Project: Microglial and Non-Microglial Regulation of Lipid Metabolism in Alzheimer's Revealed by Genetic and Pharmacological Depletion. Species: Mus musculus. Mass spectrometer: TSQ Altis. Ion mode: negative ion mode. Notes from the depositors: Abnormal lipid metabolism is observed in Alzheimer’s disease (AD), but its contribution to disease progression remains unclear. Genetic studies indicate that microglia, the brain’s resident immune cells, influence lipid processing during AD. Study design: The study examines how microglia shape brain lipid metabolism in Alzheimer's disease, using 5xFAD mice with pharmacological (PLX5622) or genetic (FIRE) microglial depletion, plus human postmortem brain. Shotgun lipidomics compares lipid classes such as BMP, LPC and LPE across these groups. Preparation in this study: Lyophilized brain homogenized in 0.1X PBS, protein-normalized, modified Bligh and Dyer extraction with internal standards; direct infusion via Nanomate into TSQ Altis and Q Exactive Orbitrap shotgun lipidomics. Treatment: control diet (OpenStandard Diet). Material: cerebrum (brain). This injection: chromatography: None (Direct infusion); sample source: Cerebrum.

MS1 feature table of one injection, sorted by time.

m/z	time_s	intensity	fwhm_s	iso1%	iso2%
859.9	45	1.9e4	8	-	-
814.1	45	1.9e4	8	-	-
912.5	46	3.9e4	7	-	-
882.8	46	3.7e4	10	-	-
659.4	46	3.0e4	30	-	-
822.1	46	2.6e4	6	-	-
627.4	46	2.6e4	14	-	-
851.7	46	2.4e4	8	-	-
998.1	46	2.0e4	4	-	-
701.0	47	3.8e4	9	-	-
936.6	47	3.8e4	9	-	-
902.5	47	3.5e4	21	-	-
669.4	47	3.1e4	11	-	-
570.9	47	2.7e4	9	-	-
801.9	47	2.5e4	11	-	-
914.8	47	2.3e4	9	-	-
654.9	47	1.0e4	11	-	-
723.5	48	5.1e4	37	-	-
739.8	48	4.2e4	6	-	-
947.2	48	3.5e4	7	-	-
927.6	48	3.3e4	12	65	-
704.3	48	2.9e4	19	-	-
692.0	48	2.7e4	7	-	-
982.4	48	2.6e4	19	-	-
977.1	48	2.3e4	8	-	-
538.1	48	2.1e4	6	-	-
860.6	49	4.8e4	12	-	-
881.0	49	3.7e4	9	-	-
895.1	49	3.3e4	7	-	-
880.1	49	2.6e4	9	-	-
629.9	49	1.2e4	9	-	-
765.6	50	4.5e4	16	-	-
879.7	50	3.4e4	8	-	-
967.3	50	3.1e4	4	-	-
924.9	50	2.8e4	14	-	-
975.4	50	2.4e4	5	-	-
988.9	50	2.2e4	11	-	-
932.9	50	2.1e4	7	-	-
872.0	50	2.1e4	15	-	-
881.6	51	4.1e4	12	-	-
525.3	51	4.0e4	19	-	-
867.0	51	3.4e4	9	68	-
808.0	51	3.3e4	7	-	-
611.3	51	3.3e4	32	-	-
813.5	52	4.6e4	21	-	-
806.6	52	4.2e4	15	-	-
972.5	52	3.7e4	6	-	-
628.4	52	2.7e4	5	-	-
507.8	52	2.1e4	11	-	-
656.4	53	3.7e4	4	-	-
761.8	53	3.7e4	7	-	-
910.7	53	3.2e4	7	-	-
905.9	53	3.1e4	8	-	-
952.7	53	3.0e4	10	-	-
660.5	53	2.5e4	6	-	-
869.8	54	2.6e4	6	-	-
698.0	55	3.2e4	15	-	-
666.5	56	3.5e4	18	-	-
719.4	58	5.0e4	8	-	-
